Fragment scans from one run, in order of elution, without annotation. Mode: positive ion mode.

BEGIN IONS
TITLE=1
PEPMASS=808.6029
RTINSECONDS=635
184.074 50
285.243 8
311.259 11
313.274 16
339.290 5
406.329 6
504.370 19
522.383 9
523.378 5
549.489 7
703.527 5
806.598 95
808.611 999
END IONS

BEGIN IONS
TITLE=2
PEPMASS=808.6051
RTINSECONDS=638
184.074 48
285.243 7
311.259 22
313.274 23
339.288 9
504.370 20
522.379 14
549.488 12
703.533 6
806.593 33
808.612 999
END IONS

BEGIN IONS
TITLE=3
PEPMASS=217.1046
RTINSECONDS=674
55.054 28
57.070 26
69.070 97
71.086 13
81.071 15
83.085 18
90.976 17
95.086 21
109.102 26
111.116 24
114.092 9
119.086 20
122.062 8
135.117 21
156.142 8
161.096 22
166.032 10
169.949 9
176.105 15
177.106 13
200.127 10
215.126 798
217.105 999
END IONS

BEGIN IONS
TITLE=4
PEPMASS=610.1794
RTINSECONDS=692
73.047 33
89.059 29
91.058 109
147.066 42
149.045 103
167.056 129
221.085 155
222.087 31
225.043 32
239.095 400
240.096 85
266.999 53
281.051 102
282.052 28
285.011 148
299.062 333
300.063 84
303.022 59
344.977 41
355.070 999
356.071 308
373.082 213
400.984 46
415.037 89
416.038 34
418.996 98
419.997 31
489.056 29
END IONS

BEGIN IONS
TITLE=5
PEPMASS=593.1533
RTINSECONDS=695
73.047 130
89.059 33
91.058 474
133.087 34
147.066 64
149.045 123
167.056 252
221.085 209
225.044 64
239.096 602
240.096 93
241.094 59
266.999 134
268.002 34
281.051 118
285.010 372
287.008 53
299.063 461
303.021 247
344.978 68
355.071 999
356.072 312
357.069 206
358.067 34
373.081 273
400.984 50
415.037 61
418.997 154
END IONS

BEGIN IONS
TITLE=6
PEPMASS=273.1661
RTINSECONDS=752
46.065 11
57.070 11
59.049 10
83.086 9
90.091 5
100.074 7
106.066 31
129.054 5
167.073 88
168.076 18
180.081 340
184.076 14
197.106 8
215.091 6
215.125 6
235.131 6
240.233 18
258.117 20
271.152 163
273.168 999
END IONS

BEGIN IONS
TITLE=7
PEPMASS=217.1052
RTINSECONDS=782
57.069 18
58.072 9
86.097 11
122.060 23
198.187 9
215.126 855
215.257 34
217.105 999
END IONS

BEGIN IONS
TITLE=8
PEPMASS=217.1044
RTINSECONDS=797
55.054 10
215.126 906
215.257 28
217.105 999
END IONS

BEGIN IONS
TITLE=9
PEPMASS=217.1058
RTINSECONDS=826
57.070 13
184.207 16
215.126 819
215.258 31
217.105 999
END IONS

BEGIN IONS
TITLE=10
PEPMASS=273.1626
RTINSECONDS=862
58.064 40
74.097 48
91.054 36
106.065 112
167.073 463
180.081 999
182.093 24
215.092 33
227.128 36
235.131 33
271.152 698
END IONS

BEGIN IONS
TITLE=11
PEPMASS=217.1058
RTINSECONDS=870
122.061 18
215.126 887
217.105 999
END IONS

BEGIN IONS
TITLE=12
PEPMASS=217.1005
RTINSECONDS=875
122.060 15
177.127 10
215.126 999
215.257 24
END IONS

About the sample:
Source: Taonia atomaria
Mass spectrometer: LCMS-qTOF
Preparation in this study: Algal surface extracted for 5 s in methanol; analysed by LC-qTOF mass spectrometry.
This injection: extract: methanol, 5 s surface dip; material: algal surface extract
Project: Taonia atomaria EMPREINTES project
